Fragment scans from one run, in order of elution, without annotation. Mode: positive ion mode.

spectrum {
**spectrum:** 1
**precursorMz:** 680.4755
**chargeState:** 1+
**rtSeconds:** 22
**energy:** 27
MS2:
663.449 : 31; 607.387 : 82; 551.324 : 100
523.959 : 7; 495.263 : 70; 439.200 : 8
333.946 : 7; 283.186 : 8; 275.964 : 7
138.032 : 8
}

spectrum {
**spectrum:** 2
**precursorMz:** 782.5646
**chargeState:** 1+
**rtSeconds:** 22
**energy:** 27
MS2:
223.805 : 4; 184.072 : 100; 148.887 : 4
148.850 : 10; 148.841 : 15; 148.831 : 6
148.821 : 5; 105.912 : 5; 87.024 : 4
86.096 : 5
}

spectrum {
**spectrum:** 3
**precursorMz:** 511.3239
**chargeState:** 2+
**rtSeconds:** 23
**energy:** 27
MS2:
726.417 : 16; 302.413 : 17; 221.137 : 27
177.111 : 58; 173.504 : 45; 173.495 : 28
155.098 : 25; 133.085 : 100; 102.067 : 19
89.059 : 72
}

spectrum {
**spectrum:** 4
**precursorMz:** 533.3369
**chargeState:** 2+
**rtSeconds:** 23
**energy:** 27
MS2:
879.778 : 17; 221.137 : 26; 177.111 : 26
173.504 : 40; 173.496 : 28; 152.549 : 16
133.085 : 100; 108.176 : 14; 103.480 : 15
89.059 : 65
}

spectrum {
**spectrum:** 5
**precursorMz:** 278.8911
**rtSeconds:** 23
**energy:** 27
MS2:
164.919 : 5; 149.022 : 100; 148.861 : 4
148.852 : 6; 148.842 : 9; 148.831 : 5
109.100 : 5; 95.085 : 6; 81.069 : 3
80.947 : 24
}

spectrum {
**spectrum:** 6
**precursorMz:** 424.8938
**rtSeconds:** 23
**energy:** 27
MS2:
343.712 : 6; 288.920 : 34; 253.256 : 5
220.933 : 100; 167.150 : 5; 90.976 : 59
}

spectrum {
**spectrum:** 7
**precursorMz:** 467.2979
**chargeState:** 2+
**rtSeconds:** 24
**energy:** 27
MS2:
911.364 : 22; 434.084 : 33; 276.556 : 21
232.133 : 22; 199.124 : 26; 177.111 : 62
173.506 : 40; 173.497 : 80; 133.085 : 100
89.059 : 85
}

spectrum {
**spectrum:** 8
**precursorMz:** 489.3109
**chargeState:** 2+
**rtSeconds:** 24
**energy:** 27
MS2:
226.950 : 84; 216.921 : 84; 199.123 : 21
177.111 : 39; 173.498 : 90; 158.963 : 31
133.085 : 100; 124.080 : 24; 102.067 : 23
89.059 : 81
}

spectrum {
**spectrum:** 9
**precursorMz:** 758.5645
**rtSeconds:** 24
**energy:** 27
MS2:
639.084 : 6; 491.422 : 7; 407.179 : 7
352.047 : 5; 306.811 : 6; 299.059 : 7
187.819 : 6; 187.003 : 5; 184.072 : 100
101.940 : 5
}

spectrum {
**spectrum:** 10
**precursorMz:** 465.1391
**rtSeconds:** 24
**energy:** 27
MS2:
432.085 : 29; 362.023 : 100; 361.022 : 46
360.025 : 20; 344.013 : 17; 343.015 : 8
328.831 : 8; 167.054 : 7; 149.044 : 6
91.057 : 7
}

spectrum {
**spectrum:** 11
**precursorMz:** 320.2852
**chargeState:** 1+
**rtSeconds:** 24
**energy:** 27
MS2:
278.905 : 30; 174.016 : 30; 161.941 : 36
148.858 : 54; 148.849 : 100; 148.838 : 93
148.828 : 38; 134.084 : 30; 101.059 : 74
85.101 : 45
}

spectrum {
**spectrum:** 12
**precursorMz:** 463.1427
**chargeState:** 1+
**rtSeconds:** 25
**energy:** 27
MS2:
430.086 : 28; 360.026 : 100; 359.026 : 35
343.995 : 3; 342.015 : 17; 341.015 : 5
167.054 : 8; 149.044 : 9; 148.845 : 3
91.057 : 10
}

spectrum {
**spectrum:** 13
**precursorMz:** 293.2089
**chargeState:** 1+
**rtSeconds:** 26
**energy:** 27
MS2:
293.209 : 100; 252.006 : 6; 201.943 : 6
164.920 : 6; 149.022 : 16; 105.133 : 5
101.059 : 20; 99.993 : 5; 84.051 : 5
83.903 : 7
}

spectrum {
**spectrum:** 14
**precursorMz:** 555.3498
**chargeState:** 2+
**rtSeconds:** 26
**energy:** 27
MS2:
924.119 : 22; 510.251 : 26; 408.981 : 33
177.111 : 66; 173.500 : 78; 133.085 : 100
131.058 : 25; 113.205 : 22; 91.780 : 23
89.059 : 100
}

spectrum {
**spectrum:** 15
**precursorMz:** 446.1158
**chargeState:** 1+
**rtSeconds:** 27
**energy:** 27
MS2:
360.026 : 100; 359.026 : 34; 343.994 : 8
342.016 : 15; 225.041 : 8; 168.054 : 5
167.054 : 13; 149.044 : 18; 133.085 : 5
91.057 : 32
}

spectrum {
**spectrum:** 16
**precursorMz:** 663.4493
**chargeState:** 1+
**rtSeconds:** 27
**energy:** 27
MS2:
607.387 : 29; 551.325 : 68; 495.262 : 100
439.202 : 12; 405.681 : 7; 386.207 : 7
328.973 : 5; 109.041 : 5
}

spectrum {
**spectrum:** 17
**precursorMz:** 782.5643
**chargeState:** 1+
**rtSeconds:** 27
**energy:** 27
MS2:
409.068 : 5; 256.791 : 5; 191.035 : 4
184.072 : 100; 135.971 : 4; 103.113 : 4
}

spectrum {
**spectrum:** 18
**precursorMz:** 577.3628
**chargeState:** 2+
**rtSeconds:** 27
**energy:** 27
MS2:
618.693 : 23; 199.123 : 28; 177.111 : 38
173.498 : 58; 148.866 : 24; 148.856 : 32
148.847 : 69; 148.837 : 40; 133.085 : 60
89.059 : 100
}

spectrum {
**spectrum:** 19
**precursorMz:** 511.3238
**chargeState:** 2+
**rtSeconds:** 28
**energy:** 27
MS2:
177.111 : 67; 173.502 : 58; 148.863 : 20
148.858 : 30; 148.851 : 23; 148.845 : 49
148.838 : 37; 133.085 : 100; 89.059 : 83
80.054 : 27
}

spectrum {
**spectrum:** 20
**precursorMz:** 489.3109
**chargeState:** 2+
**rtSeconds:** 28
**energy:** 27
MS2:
226.950 : 72; 216.921 : 63; 177.111 : 38
173.504 : 22; 173.497 : 27; 158.963 : 33
133.085 : 100; 90.976 : 18; 89.059 : 80
87.043 : 19
}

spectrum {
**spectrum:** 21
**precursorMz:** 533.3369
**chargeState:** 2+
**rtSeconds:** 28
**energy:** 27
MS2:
857.596 : 20; 396.818 : 23; 319.736 : 20
221.137 : 37; 199.124 : 33; 177.111 : 66
173.497 : 62; 133.085 : 100; 122.017 : 20
89.059 : 96
}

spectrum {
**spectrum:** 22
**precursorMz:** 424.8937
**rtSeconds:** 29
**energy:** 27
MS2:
377.127 : 5; 288.919 : 33; 235.820 : 4
220.933 : 100; 133.085 : 5; 109.915 : 4
95.920 : 5; 90.976 : 46; 89.085 : 5
76.084 : 4
}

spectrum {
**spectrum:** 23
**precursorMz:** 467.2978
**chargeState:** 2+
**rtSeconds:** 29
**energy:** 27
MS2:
434.082 : 18; 406.055 : 14; 245.104 : 17
199.123 : 17; 177.111 : 33; 173.501 : 100
134.668 : 15; 133.085 : 70; 102.067 : 20
89.059 : 82
}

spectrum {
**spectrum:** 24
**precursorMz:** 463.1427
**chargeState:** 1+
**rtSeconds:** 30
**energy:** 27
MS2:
430.086 : 26; 360.026 : 100; 359.026 : 34
343.994 : 3; 342.015 : 20; 341.015 : 7
225.041 : 3; 167.054 : 11; 149.044 : 8
91.057 : 10
}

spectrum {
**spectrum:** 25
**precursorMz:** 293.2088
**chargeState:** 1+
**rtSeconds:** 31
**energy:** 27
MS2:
293.209 : 100; 209.115 : 5; 175.992 : 5
162.002 : 5; 149.023 : 14; 117.054 : 5
101.059 : 16
}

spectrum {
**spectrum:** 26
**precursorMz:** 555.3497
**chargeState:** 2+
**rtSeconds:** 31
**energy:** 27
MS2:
944.280 : 12; 780.815 : 13; 390.401 : 13
245.917 : 12; 212.935 : 12; 177.111 : 35
173.501 : 100; 133.085 : 70; 89.059 : 54
87.043 : 20
}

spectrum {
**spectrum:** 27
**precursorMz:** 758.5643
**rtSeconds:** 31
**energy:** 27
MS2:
446.790 : 5; 377.370 : 5; 254.832 : 6
184.072 : 100; 148.861 : 9; 148.852 : 10
148.842 : 17; 148.831 : 7; 148.823 : 5
113.896 : 5
}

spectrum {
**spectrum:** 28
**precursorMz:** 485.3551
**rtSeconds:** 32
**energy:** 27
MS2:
485.355 : 100; 424.303 : 1; 385.266 : 2
365.103 : 2; 302.194 : 15; 184.168 : 10
133.100 : 1; 128.106 : 2; 123.116 : 2
102.091 : 36
}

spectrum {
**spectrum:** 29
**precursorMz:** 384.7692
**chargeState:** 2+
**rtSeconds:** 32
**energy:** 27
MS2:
585.370 : 60; 384.769 : 80; 284.183 : 15
234.176 : 13; 202.106 : 12; 173.499 : 10
148.848 : 8; 128.106 : 7; 123.116 : 19
102.091 : 100
}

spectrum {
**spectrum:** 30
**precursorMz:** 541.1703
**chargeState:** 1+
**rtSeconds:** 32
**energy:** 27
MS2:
541.170 : 100; 379.118 : 4; 173.497 : 2
}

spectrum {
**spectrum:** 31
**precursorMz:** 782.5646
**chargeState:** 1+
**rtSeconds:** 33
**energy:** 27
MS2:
687.038 : 3; 628.938 : 2; 496.733 : 2
450.462 : 2; 406.044 : 3; 220.210 : 3
184.072 : 100; 133.085 : 2; 116.070 : 6
86.096 : 4
}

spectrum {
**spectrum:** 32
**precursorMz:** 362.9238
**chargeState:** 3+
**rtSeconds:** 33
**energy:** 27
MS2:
713.251 : 24; 320.151 : 79; 306.136 : 34
288.125 : 37; 194.587 : 24; 173.505 : 100
173.495 : 84; 161.643 : 25; 110.071 : 27
84.080 : 27
}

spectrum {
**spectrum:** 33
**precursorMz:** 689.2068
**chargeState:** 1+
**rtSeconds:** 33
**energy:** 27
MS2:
689.207 : 100; 527.155 : 78; 509.170 : 16
431.772 : 17; 148.882 : 14; 148.860 : 17
148.851 : 27; 148.841 : 36; 148.830 : 21
89.059 : 15
}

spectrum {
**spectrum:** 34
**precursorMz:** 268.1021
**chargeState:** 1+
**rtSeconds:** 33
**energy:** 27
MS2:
268.102 : 3; 136.061 : 100
}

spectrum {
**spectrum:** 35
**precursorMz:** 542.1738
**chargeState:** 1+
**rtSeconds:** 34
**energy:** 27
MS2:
542.174 : 100; 427.190 : 5; 419.929 : 4
345.178 : 4; 323.164 : 5; 156.081 : 3
}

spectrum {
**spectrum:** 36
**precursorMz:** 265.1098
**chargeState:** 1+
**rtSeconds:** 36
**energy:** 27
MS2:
144.047 : 26; 122.071 : 100; 81.044 : 3
}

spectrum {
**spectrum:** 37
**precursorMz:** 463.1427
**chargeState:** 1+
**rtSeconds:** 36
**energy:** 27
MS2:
430.086 : 21; 360.026 : 100; 359.026 : 37
342.016 : 20; 341.015 : 8; 225.041 : 3
168.054 : 3; 167.054 : 8; 149.044 : 10
91.057 : 11
}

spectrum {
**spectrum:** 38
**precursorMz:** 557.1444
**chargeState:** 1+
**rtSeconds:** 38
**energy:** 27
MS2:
557.144 : 100; 494.863 : 3; 407.324 : 3
271.277 : 3; 222.986 : 11; 221.839 : 3
128.907 : 3; 118.085 : 4
}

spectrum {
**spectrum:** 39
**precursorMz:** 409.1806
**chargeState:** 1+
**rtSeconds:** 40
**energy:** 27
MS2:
409.181 : 100; 391.294 : 2; 257.992 : 1
241.996 : 3; 239.222 : 2; 224.985 : 1
222.986 : 2; 216.061 : 1; 86.096 : 1
84.080 : 1
}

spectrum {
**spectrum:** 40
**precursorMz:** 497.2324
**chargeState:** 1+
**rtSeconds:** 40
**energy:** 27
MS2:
497.231 : 100; 241.996 : 14; 226.023 : 8
224.092 : 1; 184.072 : 5; 166.911 : 2
132.101 : 2; 120.080 : 2; 75.015 : 1
}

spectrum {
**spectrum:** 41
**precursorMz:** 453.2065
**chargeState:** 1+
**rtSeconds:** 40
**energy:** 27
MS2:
453.206 : 100; 435.330 : 3; 333.013 : 2
260.101 : 3; 241.996 : 4; 226.023 : 1
219.074 : 3; 217.059 : 2; 207.013 : 1
173.069 : 2
}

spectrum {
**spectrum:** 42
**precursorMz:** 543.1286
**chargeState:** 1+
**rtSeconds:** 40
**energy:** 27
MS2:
543.133 : 100; 241.996 : 38; 222.987 : 73
207.013 : 24; 156.041 : 61; 148.866 : 22
148.857 : 34; 148.845 : 73; 148.836 : 41
147.113 : 20
}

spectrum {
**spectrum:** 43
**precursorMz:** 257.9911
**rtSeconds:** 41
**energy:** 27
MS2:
184.072 : 11; 124.999 : 12; 104.106 : 100
86.096 : 7
}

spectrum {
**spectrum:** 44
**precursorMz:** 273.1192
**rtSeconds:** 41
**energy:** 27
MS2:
156.148 : 6; 156.041 : 100; 118.085 : 3
84.080 : 3
}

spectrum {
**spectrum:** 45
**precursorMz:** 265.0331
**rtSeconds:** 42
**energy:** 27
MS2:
167.092 : 3; 144.047 : 26; 122.071 : 100
120.080 : 3; 81.044 : 3
}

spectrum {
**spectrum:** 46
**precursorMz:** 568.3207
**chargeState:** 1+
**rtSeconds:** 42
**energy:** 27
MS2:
550.311 : 4; 184.072 : 100; 104.106 : 11
86.096 : 2
}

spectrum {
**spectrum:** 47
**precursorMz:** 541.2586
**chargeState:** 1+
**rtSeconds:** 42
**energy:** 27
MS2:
541.259 : 100; 428.255 : 7; 315.200 : 5
308.303 : 4; 270.037 : 4; 257.254 : 4
211.142 : 3; 152.197 : 3; 136.075 : 4
}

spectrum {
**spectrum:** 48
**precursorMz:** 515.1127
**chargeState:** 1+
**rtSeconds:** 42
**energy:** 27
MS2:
353.227 : 100; 243.995 : 31; 167.088 : 19
166.085 : 44; 148.858 : 28; 148.849 : 38
148.837 : 33; 148.827 : 26; 148.816 : 17
120.080 : 25
}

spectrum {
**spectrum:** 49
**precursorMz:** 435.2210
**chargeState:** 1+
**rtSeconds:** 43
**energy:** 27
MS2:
379.158 : 50; 378.150 : 100; 377.143 : 14
362.132 : 5; 244.094 : 59; 243.086 : 20
123.055 : 3
}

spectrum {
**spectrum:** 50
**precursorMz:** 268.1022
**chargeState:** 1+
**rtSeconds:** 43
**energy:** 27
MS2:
268.102 : 3; 226.154 : 3; 209.127 : 6
136.061 : 100; 89.059 : 3; 84.080 : 3
}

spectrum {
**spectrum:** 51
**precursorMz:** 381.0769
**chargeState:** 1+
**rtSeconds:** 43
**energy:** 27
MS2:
363.281 : 57; 318.057 : 72; 312.672 : 61
207.013 : 100; 136.061 : 59; 123.987 : 67
92.882 : 59; 86.096 : 63; 84.080 : 72
}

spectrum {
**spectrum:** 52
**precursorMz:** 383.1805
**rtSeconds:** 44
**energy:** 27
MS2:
383.179 : 100; 365.228 : 20; 291.193 : 26
273.182 : 19; 268.079 : 17; 179.092 : 14
155.081 : 16; 131.084 : 14; 95.085 : 19
84.080 : 31
}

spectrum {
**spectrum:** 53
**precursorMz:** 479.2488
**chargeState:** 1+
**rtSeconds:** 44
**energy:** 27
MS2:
479.248 : 100; 241.996 : 3; 184.072 : 6
148.861 : 3; 148.850 : 5; 148.838 : 7
148.829 : 3; 132.101 : 5; 101.106 : 6
86.096 : 3
}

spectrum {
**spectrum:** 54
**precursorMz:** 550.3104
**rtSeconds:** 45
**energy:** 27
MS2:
550.309 : 5; 532.299 : 5; 184.072 : 100
104.106 : 9; 86.096 : 2
}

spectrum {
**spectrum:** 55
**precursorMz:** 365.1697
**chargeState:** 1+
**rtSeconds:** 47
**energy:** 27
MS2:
365.173 : 71; 273.183 : 100; 167.105 : 46
147.116 : 57; 131.084 : 55; 123.079 : 48
121.100 : 69; 107.084 : 48; 99.079 : 54
95.085 : 54
}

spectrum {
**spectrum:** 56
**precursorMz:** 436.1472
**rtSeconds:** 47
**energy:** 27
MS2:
419.121 : 100; 401.110 : 7; 390.142 : 4
380.162 : 14; 379.154 : 28; 378.149 : 9
373.115 : 29; 363.131 : 19; 245.097 : 10
244.093 : 10
}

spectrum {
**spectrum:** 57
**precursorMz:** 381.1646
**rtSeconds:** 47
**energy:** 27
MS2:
381.165 : 100; 347.000 : 14; 337.275 : 14
293.226 : 18; 289.178 : 22; 207.013 : 23
193.121 : 18; 142.139 : 15; 130.049 : 22
117.090 : 15
}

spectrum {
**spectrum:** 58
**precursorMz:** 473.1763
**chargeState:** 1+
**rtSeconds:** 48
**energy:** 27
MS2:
417.115 : 6; 416.106 : 100; 356.086 : 5
281.041 : 9; 207.100 : 8; 148.859 : 4
148.849 : 6; 148.848 : 4; 148.838 : 5
86.096 : 4
}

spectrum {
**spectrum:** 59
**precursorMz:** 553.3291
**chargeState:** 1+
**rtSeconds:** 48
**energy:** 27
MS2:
553.330 : 3; 535.319 : 4; 185.076 : 24
184.072 : 100; 104.106 : 8; 86.096 : 2
}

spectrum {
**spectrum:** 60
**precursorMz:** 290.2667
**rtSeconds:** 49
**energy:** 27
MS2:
290.267 : 100; 272.256 : 6; 228.231 : 65
102.091 : 5; 88.075 : 6
}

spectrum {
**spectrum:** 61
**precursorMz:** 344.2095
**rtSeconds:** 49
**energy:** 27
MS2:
344.209 : 100; 291.193 : 1; 127.075 : 1
121.100 : 1; 99.080 : 1; 81.070 : 1
}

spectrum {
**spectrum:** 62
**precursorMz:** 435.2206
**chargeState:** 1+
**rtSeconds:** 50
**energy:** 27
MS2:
379.158 : 64; 378.150 : 100; 377.143 : 15
362.131 : 10; 361.124 : 60; 300.108 : 4
292.139 : 4; 257.127 : 4; 244.094 : 73
243.086 : 21
}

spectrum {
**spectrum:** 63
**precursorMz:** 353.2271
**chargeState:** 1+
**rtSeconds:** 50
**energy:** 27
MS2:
353.227 : 100; 335.218 : 2; 275.198 : 1
237.110 : 1; 235.129 : 1; 209.116 : 1
195.098 : 1; 180.100 : 1; 120.080 : 1
}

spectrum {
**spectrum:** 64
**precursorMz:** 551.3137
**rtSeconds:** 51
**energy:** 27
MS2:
551.313 : 7; 533.303 : 3; 185.076 : 22
184.072 : 100; 104.106 : 7; 86.096 : 2
}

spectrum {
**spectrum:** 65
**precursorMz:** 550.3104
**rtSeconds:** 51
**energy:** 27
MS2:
550.310 : 6; 532.300 : 3; 184.072 : 100
104.106 : 8; 86.096 : 2
}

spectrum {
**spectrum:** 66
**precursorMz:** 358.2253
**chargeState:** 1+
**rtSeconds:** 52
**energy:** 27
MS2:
358.278 : 1; 358.266 : 1; 358.225 : 100
358.172 : 1
}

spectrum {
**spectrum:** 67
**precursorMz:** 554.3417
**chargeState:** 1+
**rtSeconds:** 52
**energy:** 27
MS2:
554.341 : 6; 536.330 : 3; 186.076 : 2
185.076 : 3; 184.072 : 100; 104.106 : 8
}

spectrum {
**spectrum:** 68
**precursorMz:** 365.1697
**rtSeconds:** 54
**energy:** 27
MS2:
365.170 : 100; 348.279 : 18; 347.180 : 13
308.086 : 17; 291.193 : 14; 273.183 : 17
193.121 : 11; 119.085 : 10; 107.085 : 12
99.080 : 10
}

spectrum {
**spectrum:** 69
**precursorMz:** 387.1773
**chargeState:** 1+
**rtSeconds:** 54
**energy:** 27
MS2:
121.064 : 5; 119.048 : 2; 105.069 : 100
}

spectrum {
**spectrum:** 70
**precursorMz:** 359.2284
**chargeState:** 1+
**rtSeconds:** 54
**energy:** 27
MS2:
359.228 : 100; 359.177 : 1
}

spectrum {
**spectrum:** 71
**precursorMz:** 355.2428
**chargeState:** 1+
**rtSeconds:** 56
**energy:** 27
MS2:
355.243 : 100; 153.090 : 1; 127.074 : 1
95.085 : 1
}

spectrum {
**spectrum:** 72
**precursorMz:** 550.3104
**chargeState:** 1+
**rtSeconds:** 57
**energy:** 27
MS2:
550.310 : 8; 532.300 : 3; 184.072 : 100
104.106 : 11; 86.096 : 2
}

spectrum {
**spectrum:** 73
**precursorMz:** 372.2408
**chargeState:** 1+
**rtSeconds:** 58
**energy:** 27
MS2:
372.241 : 100; 200.200 : 1
}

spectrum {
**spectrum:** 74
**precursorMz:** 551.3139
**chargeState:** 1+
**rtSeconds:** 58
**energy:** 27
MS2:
551.314 : 10; 533.305 : 3; 185.076 : 21
184.072 : 100; 105.110 : 2; 104.106 : 11
86.096 : 2
}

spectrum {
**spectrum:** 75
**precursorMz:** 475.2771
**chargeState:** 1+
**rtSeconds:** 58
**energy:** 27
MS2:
89.107 : 100
}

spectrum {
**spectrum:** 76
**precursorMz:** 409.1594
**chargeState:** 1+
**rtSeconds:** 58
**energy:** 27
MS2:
409.159 : 100; 309.164 : 1; 299.144 : 2
281.134 : 1; 279.230 : 2; 261.219 : 1
223.178 : 1; 130.049 : 1; 95.085 : 1
81.069 : 1
}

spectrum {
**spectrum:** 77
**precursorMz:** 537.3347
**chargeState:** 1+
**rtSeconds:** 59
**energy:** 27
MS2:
519.324 : 8; 501.314 : 2; 185.076 : 23
184.072 : 100; 104.106 : 4
}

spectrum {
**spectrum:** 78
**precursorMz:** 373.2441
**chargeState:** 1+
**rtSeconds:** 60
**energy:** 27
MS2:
373.244 : 100; 358.102 : 2; 355.337 : 2
343.078 : 3; 201.203 : 1; 187.095 : 1
148.856 : 1; 148.844 : 1; 148.834 : 1
119.048 : 1
}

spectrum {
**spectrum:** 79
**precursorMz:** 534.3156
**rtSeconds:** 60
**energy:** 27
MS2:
534.316 : 6; 516.305 : 2; 184.072 : 100
104.106 : 6
}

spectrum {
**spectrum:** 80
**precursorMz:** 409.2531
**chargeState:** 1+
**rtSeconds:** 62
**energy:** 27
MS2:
409.253 : 100; 309.216 : 1; 309.165 : 2
299.145 : 2; 295.150 : 1; 281.134 : 1
269.134 : 1; 223.179 : 1; 130.049 : 2
129.065 : 1
}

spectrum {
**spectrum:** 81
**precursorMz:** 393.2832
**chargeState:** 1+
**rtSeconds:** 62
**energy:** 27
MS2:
376.257 : 100
}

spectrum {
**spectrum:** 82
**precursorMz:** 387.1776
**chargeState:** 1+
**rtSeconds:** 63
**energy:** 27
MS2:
121.064 : 5; 105.069 : 100
}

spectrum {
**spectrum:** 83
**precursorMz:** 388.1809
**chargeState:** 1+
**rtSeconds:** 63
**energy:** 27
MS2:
122.067 : 3; 121.064 : 5; 119.048 : 2
106.073 : 57; 105.069 : 100
}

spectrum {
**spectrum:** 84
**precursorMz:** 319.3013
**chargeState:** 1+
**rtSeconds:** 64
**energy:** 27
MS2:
319.301 : 100; 301.291 : 4; 257.265 : 44
256.262 : 6; 102.091 : 2; 88.075 : 2
}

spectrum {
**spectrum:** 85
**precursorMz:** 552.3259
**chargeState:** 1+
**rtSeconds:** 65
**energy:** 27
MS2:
184.072 : 100; 104.106 : 8; 86.096 : 3
}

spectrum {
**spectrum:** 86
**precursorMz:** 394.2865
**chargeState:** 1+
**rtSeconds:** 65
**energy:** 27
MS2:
377.260 : 100
}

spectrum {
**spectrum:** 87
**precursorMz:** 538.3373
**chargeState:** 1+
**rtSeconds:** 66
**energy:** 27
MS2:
520.330 : 6; 186.076 : 8; 185.076 : 10
184.072 : 100; 104.106 : 6
}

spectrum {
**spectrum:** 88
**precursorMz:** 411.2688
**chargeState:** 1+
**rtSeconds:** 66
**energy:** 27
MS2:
411.268 : 100; 256.261 : 1; 173.498 : 1
}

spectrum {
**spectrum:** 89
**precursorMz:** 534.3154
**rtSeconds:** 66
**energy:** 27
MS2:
534.315 : 8; 516.305 : 3; 184.072 : 100
104.106 : 11; 86.096 : 2
}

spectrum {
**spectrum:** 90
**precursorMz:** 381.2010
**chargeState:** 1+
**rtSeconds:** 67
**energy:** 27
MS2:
307.150 : 40; 267.963 : 31; 261.776 : 34
147.075 : 47; 130.049 : 100; 129.065 : 31
}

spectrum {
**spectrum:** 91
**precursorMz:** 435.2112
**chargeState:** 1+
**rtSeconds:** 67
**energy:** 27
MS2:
435.210 : 100; 367.243 : 11; 358.138 : 4
352.959 : 4; 287.903 : 4; 200.038 : 5
109.100 : 4
}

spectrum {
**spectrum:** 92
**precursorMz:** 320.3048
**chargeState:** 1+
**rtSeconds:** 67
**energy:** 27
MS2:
320.304 : 100; 302.294 : 4; 258.268 : 33
257.265 : 8; 256.262 : 9; 113.059 : 1
103.094 : 1; 102.091 : 1; 89.078 : 1
88.075 : 2
}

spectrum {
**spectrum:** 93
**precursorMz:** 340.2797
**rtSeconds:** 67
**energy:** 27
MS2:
340.354 : 3; 340.328 : 1; 340.279 : 100
340.230 : 1
}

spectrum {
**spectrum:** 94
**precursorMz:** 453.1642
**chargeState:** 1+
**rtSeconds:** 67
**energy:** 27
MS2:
453.164 : 100; 437.775 : 1; 320.234 : 1
138.017 : 1
}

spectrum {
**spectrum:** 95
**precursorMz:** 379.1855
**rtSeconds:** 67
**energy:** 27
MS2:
329.258 : 30; 323.184 : 57; 219.173 : 38
211.117 : 38; 163.111 : 37; 148.893 : 36
148.853 : 66; 148.841 : 100; 148.829 : 41
130.049 : 36
}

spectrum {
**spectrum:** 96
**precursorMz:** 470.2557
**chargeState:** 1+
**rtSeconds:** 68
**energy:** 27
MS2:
470.255 : 100; 171.137 : 2
}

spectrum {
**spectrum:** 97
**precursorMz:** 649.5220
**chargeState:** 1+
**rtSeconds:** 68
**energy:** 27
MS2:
274.272 : 100
}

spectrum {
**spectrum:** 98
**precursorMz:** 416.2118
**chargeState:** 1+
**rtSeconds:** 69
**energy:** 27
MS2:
136.083 : 2; 135.079 : 4; 133.064 : 2
120.088 : 56; 119.085 : 100
}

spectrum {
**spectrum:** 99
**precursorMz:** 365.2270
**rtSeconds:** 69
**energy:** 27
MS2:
365.227 : 100; 307.270 : 3; 265.139 : 1
262.212 : 2; 239.123 : 5; 235.128 : 3
209.114 : 1; 191.033 : 1; 171.136 : 3
126.052 : 2
}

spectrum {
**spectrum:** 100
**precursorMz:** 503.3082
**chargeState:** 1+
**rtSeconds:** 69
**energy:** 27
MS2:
191.039 : 2; 184.072 : 2; 89.107 : 100
}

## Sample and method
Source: Helicoverpa armigera
Instrument: Thermo Fusion Tribrid Orbitrap
This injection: method: positive mode; material: whole larvae; time: early response (0.5-6 h); medium: artificial diet; treatment: artificial diet (control); chromatography: Reversed phase; ACQUITY UPLC HSS T3 (100 x 2.1mm,1.8um)
Project: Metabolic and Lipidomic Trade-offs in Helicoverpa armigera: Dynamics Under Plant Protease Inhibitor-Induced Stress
